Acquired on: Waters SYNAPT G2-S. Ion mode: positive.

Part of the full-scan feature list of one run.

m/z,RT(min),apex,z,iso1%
133.086,8.79,1.3e3,-,-
401.266,8.79,1.3e3,-,-
429.263,8.79,8.3e2,-,-
177.112,8.79,7.4e2,-,-
337.274,8.80,8.0e2,-,-
530.368,8.80,6.8e2,-,-
601.438,8.80,4.3e2,-,-
350.257,8.80,3.9e2,-,-
336.252,8.84,1.9e3,-,-
930.642,8.84,3.9e2,-,-
337.106,8.84,3.6e2,-,-
367.246,8.86,1.3e3,-,-
442.315,8.86,6.9e2,-,-
489.213,8.86,5.5e2,-,-
886.610,8.86,5.3e2,-,-
842.583,8.87,8.8e2,-,-
798.555,8.87,6.5e2,-,-
407.276,8.87,4.0e2,-,-
377.266,8.90,1.8e3,-,-
754.528,8.90,1.1e3,-,-
793.592,8.90,1.1e3,-,-
393.237,8.90,9.7e2,-,-
443.218,8.90,9.4e2,-,-
550.414,8.90,7.9e2,-,-
710.507,8.90,7.4e2,-,-
662.441,8.90,6.5e2,-,-
427.248,8.90,6.3e2,-,-
263.237,8.90,5.3e2,-,-
403.246,8.90,4.5e2,-,-
732.523,8.90,3.6e2,-,-
730.567,8.92,1.5e3,1,37
768.546,8.92,8.7e2,1,34
666.478,8.92,4.9e2,-,-
561.361,8.92,3.6e2,-,-
311.256,8.94,5.9e3,1,19
327.230,8.94,1.2e3,1,16
812.570,8.94,7.8e2,-,-
133.064,8.94,7.4e2,-,-
952.733,8.94,6.1e2,-,-
308.207,8.94,4.0e2,-,-
439.194,8.94,3.8e2,-,-
510.392,8.95,1.2e3,-,-
790.586,8.95,1.1e3,-,-
680.494,8.95,1.1e3,1,59
834.616,8.95,8.5e2,1,65
523.604,8.95,4.6e2,-,-
746.563,8.97,2.0e3,-,-
724.519,8.97,1.2e3,-,-
636.465,8.97,9.3e2,-,-
371.125,8.97,4.4e2,-,-
354.285,8.97,4.3e2,-,-
702.535,8.99,3.2e3,1,31
626.658,8.99,1.6e3,1,51
131.064,8.99,5.1e2,-,-
301.075,8.99,4.6e2,-,-
658.509,9.00,3.9e3,1,34
909.706,9.00,8.5e2,-,-
578.435,9.00,4.8e2,-,-
621.362,9.00,4.0e2,-,-
425.409,9.00,4.0e2,-,-
996.753,9.00,3.9e2,-,-
256.264,9.02,5.2e3,-,-
570.457,9.02,5.1e3,1,30
614.482,9.02,4.1e3,1,39
397.378,9.02,2.4e3,-,-
489.284,9.02,7.5e2,-,-
638.389,9.02,6.8e2,1,44
823.316,9.02,5.6e2,1,59
554.427,9.02,4.5e2,-,-
175.133,9.02,3.7e2,-,-
462.298,9.02,3.6e2,-,-
509.404,9.04,1.1e3,-,-
496.384,9.04,4.6e2,-,-
633.504,9.04,4.1e2,-,-
482.405,9.06,7.7e3,1,22
438.379,9.06,5.2e3,1,26
311.256,9.06,4.0e3,-,-
896.461,9.06,3.9e3,-,-
333.300,9.06,2.0e3,-,-
171.138,9.06,2.0e3,-,-
340.394,9.06,1.9e3,-,-
465.380,9.06,1.8e3,-,-
908.702,9.06,1.7e3,-,-
371.256,9.06,1.3e3,-,-
133.086,9.06,1.2e3,-,-
195.123,9.06,1.1e3,-,-
466.382,9.06,1.1e3,-,-
459.309,9.06,9.0e2,-,-
415.283,9.06,7.2e2,-,-
239.149,9.06,4.8e2,-,-
215.127,9.06,4.7e2,-,-
337.105,9.06,4.0e2,-,-
598.451,9.06,3.9e2,-,-
549.413,9.07,1.8e3,-,-
151.097,9.07,1.4e3,-,-
437.287,9.07,8.0e2,-,-
575.244,9.07,5.5e2,-,-
453.259,9.07,5.1e2,-,-
313.213,9.07,4.8e2,-,-
820.554,9.07,4.2e2,-,-
